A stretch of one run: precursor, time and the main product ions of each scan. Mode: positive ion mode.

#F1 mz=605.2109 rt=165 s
strong (>30%): 281.148 292.044 307.116 323.150 454.066 497.072 512.120 563.140 602.221 602.725

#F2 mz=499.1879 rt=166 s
strong (>30%): 499.195
medium (5-30%): 85.029 151.037 152.048 169.055 197.050 259.003 266.014 297.058 343.104

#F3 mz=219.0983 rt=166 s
strong (>30%): 219.099
medium (5-30%): 137.053 175.070 185.037 189.088 190.099 191.108 201.040 201.091 201.098

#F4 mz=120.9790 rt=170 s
strong (>30%): 84.960
medium (5-30%): 102.972 104.007 118.945 120.980

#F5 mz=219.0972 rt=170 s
strong (>30%): 113.060
medium (5-30%): 95.084 105.036 114.061 154.997 169.042 183.105 189.090 193.115 200.075

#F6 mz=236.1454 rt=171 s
strong (>30%): 113.060 219.126
medium (5-30%): 113.104 125.992 173.110 177.095 179.066 215.079 218.925 220.128

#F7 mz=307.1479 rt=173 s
strong (>30%): 181.051 307.148
medium (5-30%): 112.037 127.022 168.982 175.131 182.056 199.082 277.122 286.082

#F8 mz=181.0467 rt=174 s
strong (>30%): 181.048
medium (5-30%): 99.065 131.977 139.963 140.121 149.074 153.054 157.051 162.996 163.060

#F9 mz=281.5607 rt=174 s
strong (>30%): 181.049 279.061
medium (5-30%): 123.038 158.059 159.077 211.137 219.084 237.030 255.040 270.178

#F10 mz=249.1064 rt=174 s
strong (>30%): 161.092 187.077 201.071 203.121 205.075 211.108 212.078 214.142 216.061 230.069

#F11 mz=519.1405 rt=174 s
strong (>30%): 519.144
medium (5-30%): 97.038 209.151 280.070 293.062 341.052 386.468 459.958 499.993 507.462

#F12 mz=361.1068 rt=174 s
strong (>30%): 181.049
medium (5-30%): 163.075 182.049 189.092 224.082 289.114 313.097 325.088 343.108 359.137

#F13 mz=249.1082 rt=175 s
strong (>30%): 249.109
medium (5-30%): 109.103 137.134 171.072 173.058 205.095 207.139 218.095 231.107 238.079

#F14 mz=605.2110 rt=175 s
strong (>30%): 605.220
medium (5-30%): 249.104 322.167 323.148 325.198 337.106 414.160 442.159 526.999 557.882

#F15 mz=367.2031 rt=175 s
strong (>30%): 293.175 365.129 367.207
medium (5-30%): 107.084 131.087 157.126 325.205 331.219 349.105 365.232

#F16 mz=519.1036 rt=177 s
strong (>30%): 519.110
medium (5-30%): 163.088 181.049 252.126 275.125 277.136 321.167 429.845 459.655 480.486

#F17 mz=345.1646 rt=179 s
strong (>30%): 137.059 163.075
medium (5-30%): 137.081 164.076 189.092 219.078 221.049 295.135 296.133 327.160

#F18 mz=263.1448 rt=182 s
strong (>30%): 113.059
medium (5-30%): 114.063 125.094 127.078 189.110 227.128 228.129 245.138 246.145 263.143

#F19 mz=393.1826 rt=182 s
strong (>30%): 393.187
medium (5-30%): 123.112 167.074 171.119 230.057 264.126 327.090 341.082 356.181 391.176

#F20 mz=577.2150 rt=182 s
strong (>30%): 299.114 321.131 336.156 351.208 364.141 367.214 417.100 444.195 461.172 575.637

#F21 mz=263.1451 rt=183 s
strong (>30%): 113.060
medium (5-30%): 100.047 113.093 114.065 160.954 165.091 191.031 191.138 200.090 245.139

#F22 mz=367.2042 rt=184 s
strong (>30%): 218.129 236.112 236.141 367.209
medium (5-30%): 135.027 224.136 241.162 276.073 300.100 365.159

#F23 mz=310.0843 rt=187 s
strong (>30%): 155.108 158.034 165.027 281.091 291.051 291.085 308.152
medium (5-30%): 263.078 292.078 294.182

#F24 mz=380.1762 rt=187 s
strong (>30%): 248.138
medium (5-30%): 93.068 119.051 164.086 179.104 189.109 190.117 211.093 249.139 297.168

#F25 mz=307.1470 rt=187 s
strong (>30%): 99.045 171.067 193.070 211.096 217.125 245.066 281.095 283.055 290.148 305.133

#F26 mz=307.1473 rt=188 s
strong (>30%): 175.039 181.049 187.167 192.062 203.084 256.946 271.095 275.081 275.130 288.123

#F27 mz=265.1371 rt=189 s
strong (>30%): 157.124 161.103 178.055 187.031 209.118 213.130 249.115 249.185 257.064 263.096

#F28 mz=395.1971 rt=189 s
strong (>30%): 207.143 242.106 251.128 265.115 314.165 337.209 355.145 362.202 377.018 393.189

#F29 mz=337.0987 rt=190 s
strong (>30%): 156.114 172.043 181.059 187.148 196.132 250.123 289.105 315.041 315.083 321.221

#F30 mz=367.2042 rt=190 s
strong (>30%): 349.189 365.192 367.208
medium (5-30%): 168.036 174.068 223.132 266.287 330.080 351.185 355.055

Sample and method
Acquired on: maXis
Method: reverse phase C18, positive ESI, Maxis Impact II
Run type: blank
Dataset: Lululemon clothes study
Accession: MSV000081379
